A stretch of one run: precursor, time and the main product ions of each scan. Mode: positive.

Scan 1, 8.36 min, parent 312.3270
<mz_values>312.3310 307.0977 292.2040 272.2754 270.2860 255.2408</mz_values>
<intensity_values>100 10 14 12 12 15</intensity_values>

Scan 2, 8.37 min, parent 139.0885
<mz_values>139.0867 121.0607 97.0576</mz_values>
<intensity_values>100 14 14</intensity_values>

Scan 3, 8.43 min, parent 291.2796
<mz_values>291.2811 195.1177 109.0920</mz_values>
<intensity_values>100 12 11</intensity_values>

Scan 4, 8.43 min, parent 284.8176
<mz_values>283.1771 241.0953 240.2347 195.1801 195.0831 149.1380 111.0833</mz_values>
<intensity_values>48 79 33 49 57 100 61</intensity_values>

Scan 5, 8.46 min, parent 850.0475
<mz_values>850.0594 808.9621 807.9821 807.9168 807.8693 782.0640 724.8900 707.5464 694.0205 584.0009 576.3306 564.9686 523.9451 495.2965 476.4035 471.9734 459.3965 451.9569 431.9139 411.9513 360.3353 318.0427 304.9325 297.9232 291.0149 268.9785 233.9093 175.1364</mz_values>
<intensity_values>58 14 100 18 23 8 11 12 15 12 9 15 9 9 9 11 11 10 9 14 19 13 11 8 14 14 15 14</intensity_values>

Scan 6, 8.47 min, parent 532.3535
<mz_values>500.9649 495.2751 490.3301 487.8917 475.3191 474.3098 474.2433 473.3206 417.2573 417.2257 412.8239 381.3044 362.1957 361.1905 361.1104 361.0345 360.3167 332.9814 305.1292 302.8042 300.7954 282.2247 275.1626 251.0593 250.0649 249.1587 249.0686 230.0991</mz_values>
<intensity_values>15 12 23 10 13 27 8 95 52 21 9 23 20 100 16 4 14 18 31 14 15 10 4 14 27 7 58 17</intensity_values>

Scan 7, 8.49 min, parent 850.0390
<mz_values>850.0388 808.9966 808.0108 807.8845 803.2349 675.9157 641.3172 640.8329 636.9756 617.1639 606.7017 544.9576 456.9438 431.9460 412.9345 332.9756 297.9730 269.9308 258.9420 256.0755 250.9279 230.9248 228.9121 227.9101 225.9312 177.9862 155.0596 87.0507</mz_values>
<intensity_values>45 16 100 8 11 12 10 9 8 8 10 9 10 17 14 10 14 16 9 9 12 10 24 8 17 12 20 16</intensity_values>

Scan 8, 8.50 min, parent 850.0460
<mz_values>850.0448 846.4680 808.9873 808.0010 807.9078 807.8716 807.7931 769.9421 675.9631 655.9767 505.8655 465.0402 402.9437 359.9607 349.9919 348.7637 340.9163 339.9820 339.9461 339.9139 328.9674 319.9441 297.9290 289.9357 272.9356 248.9207 226.8898 182.9651</mz_values>
<intensity_values>43 8 10 100 7 11 10 8 17 8 7 7 7 7 7 7 9 10 8 7 11 12 7 8 9 10 11 9</intensity_values>

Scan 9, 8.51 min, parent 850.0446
<mz_values>850.0475 843.2059 808.9930 808.0043 807.9086 790.9420 711.1971 695.9902 693.9285 693.8769 675.9966 584.0025 543.9493 530.0217 452.9210 411.9632 403.0769 366.0987 363.7399 340.9243 329.9803 321.9267 318.0074 288.0037 246.9230 236.9610 212.9123 190.9043</mz_values>
<intensity_values>27 8 18 100 21 8 8 17 6 7 20 8 7 6 9 7 12 9 8 9 8 9 10 8 6 12 8 7</intensity_values>

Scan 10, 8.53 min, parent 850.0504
<mz_values>850.0505 809.0003 807.9977 792.9617 681.3655 675.9734 655.9818 593.7216 574.0730 556.9102 523.9599 497.0924 495.2195 458.6771 451.9532 440.9852 422.7779 411.9352 351.0000 342.7705 319.9243 282.8687 282.2744 245.9424 243.9363 215.9614 184.9694 173.9683</mz_values>
<intensity_values>28 20 100 9 8 24 17 12 9 9 15 13 14 7 24 8 8 9 11 8 10 14 11 10 12 10 12 12</intensity_values>

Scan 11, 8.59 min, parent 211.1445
<mz_values>211.1474 195.0725 114.0927 98.0589 83.0824</mz_values>
<intensity_values>100 6 6 10 7</intensity_values>

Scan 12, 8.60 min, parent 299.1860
<mz_values>297.1808 279.2015 258.1191 253.1460</mz_values>
<intensity_values>81 100 60 55</intensity_values>

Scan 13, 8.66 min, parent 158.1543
<mz_values>158.1525 102.0884</mz_values>
<intensity_values>100 18</intensity_values>

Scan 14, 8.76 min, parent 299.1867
<mz_values>299.1827 264.1492 257.2532 257.2299 253.1716 242.8474 182.0769 130.0608 129.0518</mz_values>
<intensity_values>100 18 6 14 11 12 19 13 17</intensity_values>

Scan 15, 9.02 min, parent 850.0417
<mz_values>809.9483 808.9966 808.8549 808.0045 807.8995 693.9941 685.4267 675.9853 658.9692 655.9950 636.9174 593.2257 591.0502 528.9498 501.0074 449.9669 381.9497 359.8839 328.9749 247.0205 246.9239 246.1216 245.9306 232.9159 228.9154 225.9390 184.0917 175.1396</mz_values>
<intensity_values>7 7 6 100 8 5 5 16 6 7 6 5 6 5 6 12 5 5 6 6 9 6 9 5 7 6 5 6</intensity_values>

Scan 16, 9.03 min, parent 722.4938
<mz_values>685.4319 665.4498 665.4161 665.2208 664.4584 663.6520 663.4528 663.3547 608.3943 608.2789 607.4668 607.3942 552.3358 551.3323 503.0195 496.2716 495.2644 440.1941 439.2036 430.4786 384.1649 383.1374 327.0767 307.1134 215.1268 208.1746 152.0483 130.0820</mz_values>
<intensity_values>18 13 9 4 40 5 100 10 15 4 5 41 20 38 5 17 49 7 26 4 5 18 13 6 5 4 5 6</intensity_values>

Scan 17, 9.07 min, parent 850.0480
<mz_values>850.0354 809.0051 807.9996 713.4716 685.4810 685.4484 675.9926 655.9880 592.0126 587.2161 543.9465 461.0023 431.9469 359.9516 357.9311 348.9657 338.9385 328.0696 321.2100 288.0044 267.1271 253.8855 248.9146 236.9556 203.1280 195.0106 185.0713 145.0783</mz_values>
<intensity_values>37 23 100 14 10 13 26 11 9 9 10 9 11 15 9 8 11 9 10 10 9 12 10 8 14 10 9 9</intensity_values>

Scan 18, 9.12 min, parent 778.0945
<mz_values>778.0908 743.1896 738.0181 736.0478 693.9916 607.4018 551.4501 541.9595 495.2306 449.9500 446.0990 445.0973 430.1024 430.0709 372.1074 371.1006 361.9810 359.0336 355.0744 327.0744 307.9918 300.0644 299.0428 285.9993 233.1598 175.1332 167.0753 164.9485</mz_values>
<intensity_values>30 13 11 45 100 13 12 13 11 17 16 11 16 14 12 43 12 18 15 14 13 15 11 14 13 12 18 17</intensity_values>

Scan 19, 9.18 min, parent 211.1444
<mz_values>211.1469 183.1471 151.1148 100.0732 98.0570</mz_values>
<intensity_values>100 9 11 5 9</intensity_values>

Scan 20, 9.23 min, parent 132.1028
<mz_values>132.1044 121.9654 86.0961</mz_values>
<intensity_values>100 3 11</intensity_values>

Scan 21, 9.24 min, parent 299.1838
<mz_values>299.1823 284.0178 258.2594 248.2456 239.2120 233.2238 212.1301 204.9477 167.1448</mz_values>
<intensity_values>100 17 17 18 11 22 14 7 17</intensity_values>

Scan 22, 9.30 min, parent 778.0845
<mz_values>778.0877 736.0614 720.1639 698.9910 695.0026 693.9916 693.9440 579.9796 571.3812 561.9286 493.3753 449.9605 432.9423 412.9088 412.1393 389.1119 384.1360 372.0171 371.1037 355.0728 335.9507 297.9340 275.9308 273.2004 265.1121 246.9184 225.0456 118.0877</mz_values>
<intensity_values>10 16 10 11 12 100 44 17 10 13 13 12 11 11 10 9 12 11 11 10 17 12 11 18 14 15 10 12</intensity_values>

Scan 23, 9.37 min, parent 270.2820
<mz_values>270.2805 242.0974 213.1123 156.9914 123.0754</mz_values>
<intensity_values>100 5 7 7 5</intensity_values>

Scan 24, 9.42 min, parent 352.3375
<mz_values>347.3248 330.3253 330.2300 329.3235 329.2076 327.3058 311.2644 275.2439 263.2031 249.0668 245.2335 233.1297 177.0862 169.0858 163.1113 139.1385 97.1033</mz_values>
<intensity_values>16 34 17 100 8 13 11 14 16 10 12 5 14 15 9 13 18</intensity_values>

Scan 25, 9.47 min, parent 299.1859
<mz_values>253.1746 239.0963 230.0731 167.0370</mz_values>
<intensity_values>89 100 89 92</intensity_values>

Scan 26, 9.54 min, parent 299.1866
<mz_values>299.1826 282.2690 281.0817 270.8888 240.0131 188.0507 187.0751 186.1872 167.0871 154.0797 132.1053 90.0549</mz_values>
<intensity_values>100 18 10 5 20 18 17 16 29 22 21 31</intensity_values>

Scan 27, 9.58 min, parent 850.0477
<mz_values>850.0587 808.9880 807.9990 807.9336 695.9453 675.9952 655.9669 643.6650 521.9697 448.1168 445.1256 438.9972 430.0674 429.0729 391.9269 373.0959 356.0750 319.9261 297.0919 281.0399 269.0073 266.9914 255.1594 237.1132 228.9149 227.0013 204.1319 197.1393</mz_values>
<intensity_values>43 29 100 16 11 23 12 12 17 11 13 11 10 15 13 18 11 22 14 10 10 11 14 11 14 13 15 10</intensity_values>

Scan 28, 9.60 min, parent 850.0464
<mz_values>850.0405 809.0507 808.9974 807.9965 760.3453 693.9860 675.9725 656.8577 566.9500 543.9522 523.9141 451.9671 445.1367 372.0984 357.0889 356.0753 355.0457 299.0600 297.8999 285.0048 284.9588 268.9229 255.9872 254.9484 236.9708 224.0682 175.9731 173.9973</mz_values>
<intensity_values>72 11 47 100 9 10 19 14 12 13 9 12 11 9 9 16 12 9 9 10 10 10 10 9 17 9 11 10</intensity_values>

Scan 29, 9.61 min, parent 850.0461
<mz_values>850.0430 808.9743 808.0123 807.8854 676.9649 675.9909 584.0058 579.5328 537.5397 514.2566 511.3807 464.1293 463.9274 437.1887 401.9446 356.0601 341.2094 338.9354 332.1689 297.0861 270.9168 256.9741 216.9558 203.1320 175.9810 157.0672 132.0988 87.0350</mz_values>
<intensity_values>38 24 100 11 11 25 8 8 9 9 12 11 10 9 8 10 9 8 10 11 9 10 8 13 8 11 10 11</intensity_values>

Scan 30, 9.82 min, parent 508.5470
<mz_values>508.5447 506.9833 506.5385 494.3834 476.0836 474.4470 363.0016 349.3170 329.2019 318.1566 305.9559 299.2771 285.8797 284.2796 282.2850 281.1496 280.1526 265.1054 257.2724 256.2629 254.2454 226.2178 210.1540 166.0804 144.0456 82.9918</mz_values>
<intensity_values>100 5 4 3 3 2 4 5 5 4 5 8 6 5 7 2 3 4 6 16 5 3 6 7 6 8</intensity_values>

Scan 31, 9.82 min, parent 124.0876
<mz_values>124.1648 124.0876 124.0632 123.9823</mz_values>
<intensity_values>1 100 10 4</intensity_values>

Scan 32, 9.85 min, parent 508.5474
<mz_values>508.5485 506.5357 469.2131 466.4851 451.2404 447.3975 446.7628 299.3174 284.2921 271.2745 265.2003 257.2459 256.2656 254.2717 211.1418 209.1414 154.0873 136.0856 133.1064 132.1005</mz_values>
<intensity_values>100 4 5 5 3 5 3 4 7 3 4 4 10 9 6 5 6 6 4 4</intensity_values>

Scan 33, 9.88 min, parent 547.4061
<mz_values>436.2702 435.2803 381.3087 377.2463 346.1600 324.1637 323.1512 312.1258 307.1371 306.2080 306.1434 305.1348 305.0507 242.2071 239.0972 234.0493 211.0257 196.0910 194.0816 194.0252 193.1909 193.0108 192.9490 164.9991 113.1321</mz_values>
<intensity_values>6 5 6 5 4 7 42 2 4 3 18 100 3 3 5 5 9 4 2 8 5 48 6 5 7</intensity_values>

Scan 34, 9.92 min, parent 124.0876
<mz_values>124.0879 124.0611 123.9609 123.0933</mz_values>
<intensity_values>100 7 2 15</intensity_values>

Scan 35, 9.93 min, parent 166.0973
<mz_values>166.0995 149.1006 149.0561 148.0897 125.0777 124.0860 122.1546 120.0856 120.0715 120.0141 103.0543 95.0542</mz_values>
<intensity_values>100 3 5 9 8 12 2 3 5 5 6 2</intensity_values>

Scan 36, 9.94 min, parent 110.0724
<mz_values>110.0732 108.5201 98.9459</mz_values>
<intensity_values>100 10 8</intensity_values>

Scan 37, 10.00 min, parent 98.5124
<mz_values>98.5110 91.1895 89.0013 87.0041 84.5007</mz_values>
<intensity_values>100 4 20 39 14</intensity_values>

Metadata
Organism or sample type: Staphylococcus hominis
Mass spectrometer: maXis
Study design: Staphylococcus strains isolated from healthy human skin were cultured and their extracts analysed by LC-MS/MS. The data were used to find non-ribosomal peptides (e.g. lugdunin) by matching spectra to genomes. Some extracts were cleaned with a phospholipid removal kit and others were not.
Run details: extract: methanol; medium: Tryptic Soy Broth; setting: healthy human skin isolate; material: bacterial culture supernatant extract
Data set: Staphylococcus healthy skin isolates
